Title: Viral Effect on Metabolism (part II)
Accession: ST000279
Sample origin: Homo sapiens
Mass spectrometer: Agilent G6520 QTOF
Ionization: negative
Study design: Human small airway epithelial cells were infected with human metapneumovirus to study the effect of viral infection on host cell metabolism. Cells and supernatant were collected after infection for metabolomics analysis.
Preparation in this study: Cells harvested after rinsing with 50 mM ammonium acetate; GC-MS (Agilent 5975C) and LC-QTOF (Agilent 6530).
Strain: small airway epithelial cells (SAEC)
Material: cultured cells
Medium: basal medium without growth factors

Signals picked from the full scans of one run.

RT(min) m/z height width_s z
3.37 365.260 1.8e3 20 -
3.39 271.030 2.5e3 99 -
3.39 473.213 2.4e3 5 -
3.39 334.145 2.3e3 59 -
3.39 115.073 2.0e3 5 -
3.41 303.202 5.4e3 12 -
3.41 393.373 5.4e3 11 1
3.41 397.143 1.8e3 11 -
3.41 250.145 1.8e3 16 -
3.42 307.160 5.2e3 17 1
3.42 274.056 1.8e3 13 -
3.42 214.052 1.8e3 77 -
3.44 667.301 5.2e3 12 1
3.44 181.068 3.3e3 44 -
3.44 400.114 3.1e3 40 -
3.44 337.227 2.6e3 15 -
3.46 205.055 4.6e3 134 -
3.46 183.014 4.6e3 19 -
3.46 184.060 3.9e3 27 -
3.46 446.227 2.6e3 10 -
3.46 381.371 2.1e3 23 -
3.47 653.285 4.4e3 15 -
3.47 398.121 4.0e3 33 -
3.47 85.030 3.1e3 80 -
3.47 157.083 2.7e3 15 -
3.47 237.116 1.8e3 56 -
3.47 353.190 1.7e3 8 -
3.49 315.251 3.2e3 10 1
3.49 285.261 2.2e3 43 -
3.49 251.074 2.0e3 18 -
3.49 447.264 1.8e3 17 -
3.51 143.036 5.5e3 36 -
3.51 369.115 3.0e3 32 -
3.52 283.031 5.1e3 19 -
3.52 101.025 4.8e3 48 -
3.52 339.326 4.4e3 14 1
3.52 446.234 2.4e3 6 -
3.52 654.290 1.7e3 11 -
3.54 336.250 4.7e3 36 -
3.54 131.034 3.7e3 22 -
